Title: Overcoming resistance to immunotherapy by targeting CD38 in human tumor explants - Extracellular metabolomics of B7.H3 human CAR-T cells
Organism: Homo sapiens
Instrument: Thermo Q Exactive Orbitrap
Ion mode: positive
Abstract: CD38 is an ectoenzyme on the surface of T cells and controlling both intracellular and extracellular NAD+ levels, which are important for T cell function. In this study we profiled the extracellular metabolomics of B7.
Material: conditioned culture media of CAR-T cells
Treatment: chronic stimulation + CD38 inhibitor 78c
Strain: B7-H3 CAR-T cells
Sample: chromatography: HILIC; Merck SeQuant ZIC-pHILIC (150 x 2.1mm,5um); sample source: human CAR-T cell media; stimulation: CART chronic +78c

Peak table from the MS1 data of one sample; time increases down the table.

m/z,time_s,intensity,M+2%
194.115,1046,1.4e6,-
526.236,1046,1.2e6,5
144.928,1047,8.8e5,-
600.284,1048,7.3e5,-
140.972,1048,5.5e5,-
180.964,1048,4.7e5,-
582.273,1049,3.4e6,5
128.948,1052,3.3e6,-
128.946,1052,1.1e6,-
128.944,1052,8.6e5,-
84.964,1054,3.4e5,-
128.942,1055,4.5e5,-
209.972,1055,3.7e5,-
234.823,1055,3.4e5,-
550.870,1055,3.4e5,-
212.033,1056,8.5e5,-
848.720,1056,7.5e5,-
142.967,1056,4.5e5,-
298.922,1056,4.0e5,-
407.189,1056,3.3e5,-
234.927,1057,1.2e6,-
128.963,1057,1.0e6,-
740.784,1057,7.4e5,-
959.758,1057,5.5e5,-
235.014,1057,4.2e5,-
837.725,1057,4.2e5,-
423.880,1057,3.3e5,-
758.820,1058,9.5e5,-
895.785,1060,1.4e6,-
425.868,1060,1.3e6,-
623.829,1060,1.2e6,-
910.722,1060,1.1e6,-
801.815,1060,8.4e5,-
678.770,1060,8.3e5,-
885.796,1060,7.0e5,-
812.305,1060,6.4e5,-
896.286,1060,5.6e5,-
253.932,1060,5.5e5,-
616.815,1060,5.4e5,-
381.904,1060,4.1e5,-
938.277,1060,4.1e5,-
463.873,1060,3.5e5,-
77.643,1060,3.2e5,-
749.802,1061,1.5e6,-
358.918,1061,1.1e6,-
855.765,1061,8.5e5,-
937.776,1061,8.3e5,-
539.847,1061,7.6e5,-
128.965,1061,7.2e5,-
320.904,1061,6.2e5,-
497.856,1061,5.5e5,-
315.906,1061,4.1e5,-
532.834,1061,4.1e5,-
357.908,1061,4.0e5,-
919.738,1061,3.5e5,-
79.647,1061,3.4e5,-
791.794,1062,1.8e6,-
875.775,1062,1.4e6,-
866.757,1062,1.3e6,-
601.847,1062,7.2e5,-
634.850,1062,4.6e5,-
765.741,1062,4.6e5,-
730.293,1062,3.8e5,-
80.085,1062,3.3e5,-
928.759,1063,2.9e6,-
342.886,1063,2.8e6,-
742.757,1063,2.7e6,-
780.803,1063,2.4e6,-
833.785,1063,2.0e6,-
448.850,1063,2.0e6,-
464.859,1063,1.8e6,-
274.895,1063,1.7e6,-
727.821,1063,1.6e6,-
685.829,1063,1.5e6,-
634.819,1063,1.4e6,-
771.784,1063,1.3e6,-
917.767,1063,1.1e6,-
554.815,1063,1.0e6,-
404.886,1063,9.1e5,-
659.778,1063,8.7e5,-
674.837,1063,8.7e5,-
897.757,1063,8.6e5,-
835.757,1063,8.5e5,-
731.753,1063,8.3e5,-
170.950,1063,7.8e5,-
526.832,1063,7.6e5,-
102.974,1063,7.0e5,-
823.295,1063,6.5e5,-
709.784,1063,6.4e5,-
877.747,1063,6.2e5,-
359.896,1063,6.0e5,-
784.736,1063,5.4e5,-
168.939,1063,5.4e5,-
504.850,1063,5.2e5,-
234.820,1063,4.2e5,-
413.860,1063,3.4e5,-
624.330,1063,3.4e5,-
908.782,1063,3.3e5,-
276.914,1064,3.2e6,-
864.784,1064,1.8e6,-
950.739,1064,1.0e6,-
687.801,1064,1.0e6,-
656.802,1064,9.2e5,-
531.833,1064,8.2e5,-
104.008,1064,6.8e5,-
939.748,1064,6.4e5,-
854.294,1064,6.1e5,-
751.774,1064,6.1e5,-
360.897,1064,4.0e5,-
274.790,1064,3.5e5,-
968.776,1065,3.0e6,-
610.865,1065,2.3e6,-
811.803,1065,1.9e6,-
128.992,1065,1.7e6,-
105.042,1065,1.7e6,-
665.820,1065,1.6e6,-
274.898,1065,1.6e6,-
274.925,1065,1.3e6,-
571.851,1065,1.2e6,-
802.784,1065,1.1e6,-
842.802,1065,9.9e5,-
948.766,1065,9.1e5,-
667.793,1065,7.9e5,-
593.806,1065,7.7e5,-
770.313,1065,6.3e5,-
784.779,1065,4.6e5,-
442.901,1065,4.5e5,-
697.321,1065,3.7e5,-
275.032,1065,3.4e5,-
72.757,1065,3.2e5,-
694.847,1066,3.3e6,-
236.922,1066,3.1e6,-
844.775,1066,3.0e6,-
778.829,1066,2.3e6,-
853.793,1066,1.8e6,-
128.914,1066,1.7e6,-
581.838,1066,1.4e6,-
643.838,1066,1.2e6,-
499.828,1066,1.1e6,-
990.758,1066,1.1e6,-
550.838,1066,9.8e5,-
106.972,1066,8.8e5,-
128.936,1066,6.7e5,-
793.766,1066,5.7e5,-
834.286,1066,5.7e5,-
815.747,1066,5.7e5,-
638.797,1066,5.0e5,-
75.201,1066,4.4e5,-
72.758,1066,3.8e5,-
70.315,1066,3.5e5,-
129.113,1066,3.4e5,-
70.754,1066,3.3e5,-
91.421,1066,3.3e5,-
274.886,1066,3.2e5,-
466.842,1068,9.4e5,-
625.787,1068,8.4e5,-
572.806,1068,8.1e5,-
946.793,1068,6.9e5,-
248.931,1068,6.5e5,-
583.811,1068,6.1e5,-
926.784,1068,5.3e5,-
466.857,1068,3.5e5,-
700.768,1068,3.5e5,-
553.815,1069,2.4e6,-
696.820,1069,2.2e6,-
769.812,1069,1.9e6,-
707.811,1069,1.8e6,-
403.886,1069,1.5e6,-
932.704,1069,1.3e6,-
612.838,1069,1.2e6,-
605.793,1069,1.2e6,-
813.776,1069,1.1e6,-
954.685,1069,1.1e6,-
615.814,1069,1.1e6,-
594.805,1069,1.0e6,-
729.793,1069,9.8e5,-
886.765,1069,9.4e5,-
561.829,1069,9.3e5,-
426.868,1069,9.3e5,-
519.839,1069,8.8e5,-
870.702,1069,8.7e5,-
645.811,1069,8.7e5,-
823.797,1069,7.9e5,-
711.756,1069,7.2e5,-
292.921,1069,7.0e5,-
781.303,1069,6.1e5,-
435.855,1069,5.8e5,-
762.765,1069,5.6e5,-
750.302,1069,5.2e5,-
186.957,1069,4.6e5,-
442.875,1069,4.5e5,-
719.303,1069,3.7e5,-
70.316,1069,3.4e5,-
698.766,1070,3.4e6,-
826.739,1070,3.2e6,-
718.801,1070,1.6e6,-
866.726,1070,1.3e6,-
637.796,1070,1.2e6,-
487.868,1070,1.0e6,-
509.850,1070,1.0e6,-
